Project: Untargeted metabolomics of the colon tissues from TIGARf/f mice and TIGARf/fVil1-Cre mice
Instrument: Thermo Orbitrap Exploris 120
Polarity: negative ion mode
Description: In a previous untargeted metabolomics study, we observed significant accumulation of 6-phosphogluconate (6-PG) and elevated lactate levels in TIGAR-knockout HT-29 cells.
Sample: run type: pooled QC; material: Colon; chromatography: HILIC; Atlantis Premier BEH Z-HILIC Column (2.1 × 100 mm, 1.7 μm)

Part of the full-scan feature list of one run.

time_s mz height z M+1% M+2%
139 99.009 8.1e5 - - -
139 191.020 6.5e5 - - -
139 321.020 6.2e5 1 10 11
139 321.100 5.8e5 - - -
139 142.999 2.7e6 1 7 -
139 173.009 1.9e6 1 8 -
139 83.025 6.1e5 - - -
139 306.029 6.1e5 - - -
139 180.034 5.0e5 - - -
139 287.014 3.4e6 1 8 8
139 442.139 2.8e6 1 17 4
139 353.102 1.3e6 1 13 4
139 133.051 8.2e5 1 7 -
139 85.004 6.2e5 - - -
140 196.028 9.4e5 - - -
140 87.009 5.2e5 - - -
140 298.108 4.8e5 1 11 -
140 141.017 2.1e6 - - -
140 103.040 1.1e6 - - -
140 133.016 9.1e5 1 12 -
140 111.020 7.5e5 - - -
140 85.029 6.2e5 - - -
140 119.017 4.9e5 - - -
140 296.081 4.9e5 1 13 -
140 145.051 1.0e6 - - -
140 122.025 7.8e5 - - -
141 440.213 1.1e6 1 20 6
141 294.156 7.1e5 1 12 -
141 309.119 5.5e5 1 21 -
141 112.052 6.9e5 1 7 -
141 205.072 7.9e5 - - -
141 117.056 6.5e5 - - -
141 101.024 8.5e5 - - -
141 109.041 4.4e5 1 11 -
142 285.089 4.2e6 1 11 4
142 178.018 3.2e6 - - -
142 368.131 2.9e6 1 16 -
142 242.078 2.3e6 1 10 -
142 164.072 1.3e6 - - -
142 217.003 1.2e6 - - -
143 214.016 1.5e6 - - -
143 88.040 7.3e5 - - -
143 141.017 2.5e6 - - -
143 117.056 7.9e5 - - -
143 217.003 1.2e6 1 11 -
143 196.028 5.0e5 - - -
144 293.208 1.9e6 1 16 -
144 222.135 1.8e6 1 13 -
144 225.065 5.8e5 - - -
144 141.017 2.6e6 - - -
145 178.018 4.7e6 - - -
145 119.035 1.9e6 1 4 -
145 111.020 7.3e5 - - -
145 437.277 7.2e5 1 19 -
145 142.999 5.0e5 - - -
145 157.037 2.7e6 - - -
145 100.040 5.6e5 1 8 -
146 220.083 3.0e6 1 9 -
146 351.177 2.1e6 1 15 -
146 101.024 1.4e6 1 4 -
146 215.065 8.7e5 - - -
146 143.046 6.4e5 - - -
146 114.031 4.8e5 - - -
146 356.159 4.3e5 1 20 -
146 145.051 1.7e6 1 7 -
146 87.009 5.3e5 - - -
146 353.102 2.0e6 1 12 5
146 196.029 1.2e6 1 6 4
146 142.999 1.1e6 1 6 -
146 217.035 1.1e6 1 10 -
146 173.009 6.3e5 1 7 -
146 310.113 4.5e5 1 13 -
146 355.117 4.3e5 - - -
146 85.029 2.7e6 - - -
146 99.009 1.5e6 - - -
146 114.031 5.7e5 - - -
147 111.020 1.4e6 - - -
147 97.004 5.8e5 - - -
147 71.014 9.3e5 - - -
147 147.030 5.3e5 - - -
147 229.145 1.6e6 - - -
147 486.146 9.9e5 1 23 6
147 112.052 6.7e5 1 7 -
148 204.086 1.3e6 - - -
148 88.040 7.2e5 - - -
148 383.108 4.8e5 1 20 -
148 99.009 1.5e6 1 6 -
148 175.025 1.4e6 - - -
148 159.093 4.5e5 1 14 -
148 337.040 7.4e5 1 12 -
148 147.030 4.7e5 1 12 -
148 85.029 3.3e6 1 5 -
148 294.993 5.7e5 1 12 -
148 420.095 4.6e5 1 18 -
149 99.009 1.5e6 1 6 -
149 132.012 7.1e5 - - -
149 256.977 5.6e5 - - -
150 285.086 6.4e5 - - -
150 288.060 4.3e5 - - -
150 201.026 1.5e6 - - -
150 131.091 1.3e6 - - -
150 164.072 6.0e5 - - -
151 148.044 5.6e5 - - -
151 164.072 6.2e5 - - -
152 141.017 2.4e6 - - -
152 217.003 1.2e6 - - -
152 111.020 5.8e5 - - -
152 122.976 4.8e5 - - -
152 128.035 1.8e6 - - -
153 218.103 1.7e6 - - -
153 141.017 2.4e6 - - -
153 217.003 1.2e6 - - -
153 122.976 7.6e5 - - -
153 101.024 6.9e5 - - -
153 112.052 6.0e5 - - -
153 236.980 5.5e5 - - -
154 143.046 7.9e5 - - -
154 256.059 7.4e5 - - -
154 233.078 7.6e5 1 11 -
154 89.024 2.8e6 - - -
154 153.998 2.6e6 1 5 -
154 88.040 2.5e6 - - -
154 106.981 1.8e6 - - -
154 154.007 5.1e5 - - -
155 153.006 1.8e6 - - -
155 230.047 9.9e5 1 9 -
155 143.046 7.8e5 1 7 -
155 103.040 5.2e5 - - -
155 319.077 4.5e5 - - -
155 168.989 1.0e6 - - -
155 233.021 6.9e5 1 9 8
155 364.087 5.1e5 - - -
155 285.094 5.0e5 - - -
156 153.002 4.8e5 - - -
156 128.035 2.5e6 1 9 -
156 106.981 1.8e6 1 3 -
156 103.040 1.4e6 - - -
156 258.075 1.1e6 - - -
156 79.957 1.1e6 - - -
156 151.061 1.0e6 - - -
156 187.042 5.3e5 - - -
156 80.965 4.9e5 - - -
156 160.061 4.8e5 1 15 -
156 119.035 1.2e6 - - -
156 173.009 5.5e5 - - -
156 100.040 5.2e5 - - -
156 371.149 2.1e6 1 15 5
156 220.083 1.5e6 - - -
156 382.152 8.7e5 1 15 -
156 101.024 8.0e5 - - -
156 99.009 5.5e5 - - -
157 369.133 1.1e6 - - -
157 142.999 9.2e5 - - -
157 380.136 8.5e5 - - -
157 200.061 6.1e5 - - -
157 88.040 3.8e6 - - -
157 103.040 2.6e6 - - -
157 383.167 6.4e5 1 18 -
157 115.021 2.0e6 - - -
157 168.989 1.0e6 - - -
157 311.116 1.0e6 - - -
157 325.131 4.3e5 1 12 -
157 201.038 4.4e6 - - -
157 229.145 2.4e6 - - -
157 320.116 1.2e6 - - -
157 260.057 1.1e6 1 9 -
157 87.009 8.9e5 - - -
157 173.009 6.2e5 - - -
157 312.130 5.9e5 1 17 -
158 187.036 7.1e5 - - -
158 128.035 2.6e6 - - -
159 115.021 3.3e6 - - -
159 394.098 7.8e5 1 22 -
159 87.009 2.6e6 - - -
159 151.061 1.2e6 - - -
159 229.145 4.7e6 1 13 -
160 187.036 1.6e6 - - -
160 277.024 4.7e5 - - -
160 203.087 2.8e6 - - -
160 248.082 2.7e6 - - -
160 247.063 7.1e5 - - -
160 186.050 5.3e5 - - -
161 186.048 1.8e6 - - -
161 318.100 1.3e6 - - -
161 130.051 1.1e6 - - -
161 269.067 5.1e5 - - -
161 263.094 3.1e6 - - -
161 313.052 5.8e5 - - -
161 87.009 4.1e6 1 6 14
161 222.016 7.9e5 - - -
162 71.014 4.0e6 - - -
162 223.009 4.6e5 - - -
162 262.098 8.9e5 - - -
162 231.078 4.4e5 - - -
162 307.035 7.1e5 - - -
163 146.082 1.2e6 - - -
163 202.041 1.0e6 - - -
163 189.067 7.1e5 - - -
163 317.104 4.3e5 - - -
163 303.081 1.9e6 - - -
163 316.121 1.2e6 - - -
163 291.057 9.0e5 - - -
163 175.088 7.1e5 - - -
163 293.034 6.9e5 - - -
163 222.012 5.8e5 - - -
163 226.089 4.8e5 - - -
163 315.125 4.7e5 - - -
163 203.087 3.3e6 - - -
163 200.061 1.8e6 - - -
163 80.917 1.6e6 - - -
163 114.024 1.6e6 - - -
163 331.085 4.3e5 - - -
164 87.009 4.5e6 - - -
164 78.919 1.4e6 - - -
164 437.214 1.1e6 - - -
164 203.074 4.6e5 - - -
164 330.117 1.3e6 - - -
164 169.041 6.9e5 - - -
165 187.045 4.0e6 - - -
165 187.049 3.3e6 - - -
165 217.012 7.7e5 - - -
166 174.002 1.0e6 - - -
166 115.021 3.4e6 - - -
166 124.991 1.3e6 - - -
166 141.017 1.1e6 - - -
166 320.116 9.6e5 - - -
166 146.966 1.4e6 - - -
166 171.027 1.1e6 - - -
167 247.046 8.6e5 - - -
167 73.030 1.9e6 - - -
168 171.028 1.0e6 - - -
168 146.966 8.1e5 - - -
168 187.049 5.5e5 - - -
168 83.025 4.9e5 - - -
168 171.015 4.2e5 - - -
168 124.991 4.6e6 1 3 -
168 277.074 1.9e6 - - -
168 179.056 5.9e5 - - -
168 157.062 5.9e5 - - -
169 73.030 3.4e6 - - -
169 222.098 1.4e6 - - -
169 111.020 9.3e5 - - -
169 116.035 5.9e5 - - -
169 184.073 5.8e5 - - -
169 276.077 5.1e5 - - -
169 241.047 7.4e5 1 10 -
169 85.004 6.8e5 - - -
169 157.062 7.4e5 - - -
169 171.947 4.2e5 - - -
170 116.035 1.4e6 - - -
170 429.136 8.9e5 1 15 -
170 258.075 6.4e5 1 12 39
170 202.061 5.9e5 1 22 -
170 222.098 1.8e6 - - -
170 116.072 1.2e6 - - -
170 410.147 6.4e5 1 19 -
170 215.054 6.3e5 1 18 -
170 215.073 6.0e5 1 10 -
170 73.030 4.9e6 1 4 -
170 201.026 1.5e6 - - -
170 74.025 1.5e6 - - -
171 112.052 5.8e5 - - -
171 282.029 5.2e5 - - -
171 75.009 5.0e5 - - -
171 71.014 9.1e5 - - -
171 146.082 8.2e5 - - -
171 73.030 4.3e6 - - -
172 116.035 3.8e6 - - -
172 309.113 3.3e6 1 13 5
172 367.105 9.7e5 1 18 -
172 215.033 5.8e5 - - -
172 487.237 4.8e5 - - -
172 141.017 2.7e6 1 5 2
172 217.003 1.3e6 1 9 -
172 179.056 1.0e6 1 9 -
172 161.065 5.2e5 - - -
172 209.067 4.5e5 - - -
172 130.087 1.9e6 - - -
172 98.025 1.0e6 - - -
172 251.097 8.3e5 - - -
172 281.108 7.2e5 - - -
172 258.079 5.4e5 - - -
173 71.014 8.7e5 1 7 -
173 171.028 5.6e5 - - -
173 74.025 3.1e6 1 3 -
173 130.087 1.8e6 - - -
173 235.974 4.3e5 - - -
173 98.025 1.2e6 1 5 -
173 245.039 9.4e5 1 7 -
173 215.033 5.2e5 - - -
173 186.046 1.5e6 - - -
173 146.082 1.4e6 1 6 -
173 75.009 8.0e5 - - -
173 149.046 7.3e5 - - -
173 176.002 6.0e5 - - -
173 147.066 4.7e5 1 13 -
174 201.026 1.5e6 - - -
174 129.019 1.2e6 - - -
174 191.020 5.8e5 - - -
174 182.013 5.7e5 - - -
174 85.029 4.3e5 - - -
174 99.009 4.1e5 - - -
174 142.999 7.8e5 - - -
174 117.056 4.9e5 - - -
174 75.009 7.6e5 - - -
174 228.085 4.3e5 1 11 -
174 103.040 1.7e6 - - -
174 182.013 7.3e5 - - -
174 147.030 4.9e5 - - -
175 139.985 1.6e6 - - -
175 103.040 1.4e6 - - -
175 122.976 5.2e5 - - -
175 199.038 2.3e6 1 6 -
175 243.018 1.7e6 1 6 6
175 191.020 7.1e5 - - -
175 142.999 7.9e5 1 6 -
175 226.049 5.0e5 1 9 -
176 150.023 1.1e6 - - -
176 253.060 6.9e5 1 7 -
176 146.046 4.7e5 - - -
176 168.989 8.0e5 - - -
176 141.017 2.5e6 - - -
177 146.966 1.5e6 - - -
177 159.066 1.7e6 1 7 -
177 87.009 1.5e6 - - -
178 146.966 1.6e6 - - -
178 161.046 9.4e5 1 6 -
178 168.989 7.9e5 - - -
178 288.120 5.9e5 1 15 -
178 350.109 3.7e6 1 14 3
178 481.208 9.6e5 1 28 7
178 130.051 4.6e5 - - -
178 129.019 1.6e6 - - -
178 88.040 8.4e5 - - -
178 283.078 7.2e5 1 14 -
179 139.985 5.0e6 - - -
179 162.056 1.9e6 - - -
179 190.044 5.0e5 - - -
179 99.009 5.0e5 - - -
179 198.075 1.2e6 - - -
179 400.197 5.0e5 - - -
180 146.966 1.1e6 - - -
180 168.989 1.1e6 - - -
180 162.056 3.4e6 - - -
180 174.017 3.4e6 1 7 -
180 99.009 1.5e6 1 4 -
180 198.075 1.2e6 1 10 -
180 160.040 7.0e5 - - -
180 82.030 6.0e5 - - -
180 287.058 5.4e5 - - -
180 87.045 3.8e6 - - -
180 130.087 1.3e6 - - -
180 274.018 1.0e6 1 11 -
180 288.966 1.0e6 1 11 -
180 126.020 8.6e5 - - -
180 131.035 6.5e5 - - -
180 112.052 5.8e5 1 9 -
180 387.074 5.4e5 1 15 -
181 128.072 2.0e6 - - -
181 215.129 1.5e6 1 12 -
181 103.040 1.0e6 - - -
181 255.133 8.1e5 1 14 -
181 144.030 6.5e5 1 12 -
181 131.035 2.9e6 1 7 -
181 487.237 7.0e5 1 32 -
182 187.042 2.2e6 - - -
182 190.044 1.7e6 - - -
182 90.028 8.0e5 - - -
182 289.039 5.4e5 1 18 -
182 121.029 7.7e5 - - -
182 134.895 4.7e5 - - -
183 141.017 1.3e6 - - -
183 467.192 7.0e5 1 32 -
183 112.052 6.4e5 - - -
183 165.019 2.6e6 1 8 -
183 224.962 1.4e6 1 3 -
183 88.040 6.4e5 - - -
183 165.019 2.0e6 1 11 -
183 162.056 1.6e6 - - -
184 495.170 4.9e6 1 20 10
184 142.999 6.4e5 - - -
184 468.151 2.1e6 1 19 38
184 183.066 1.7e6 1 17 -
184 101.024 8.3e5 - - -
184 85.029 1.8e6 1 4 -
184 181.072 1.1e6 - - -
184 173.009 6.8e5 - - -
185 183.066 2.4e6 1 12 -
185 146.966 1.8e6 - - -
185 83.025 5.3e5 - - -
185 129.019 4.0e6 - - -
185 116.929 4.9e5 - - -
185 82.030 4.9e5 - - -
185 525.665 4.5e5 - - -
186 129.019 3.6e6 - - -
186 201.113 5.7e5 - - -
186 115.059 1.9e6 1 8 -
186 168.989 1.4e6 - - -
186 187.042 1.3e6 - - -
186 142.999 9.7e5 - - -
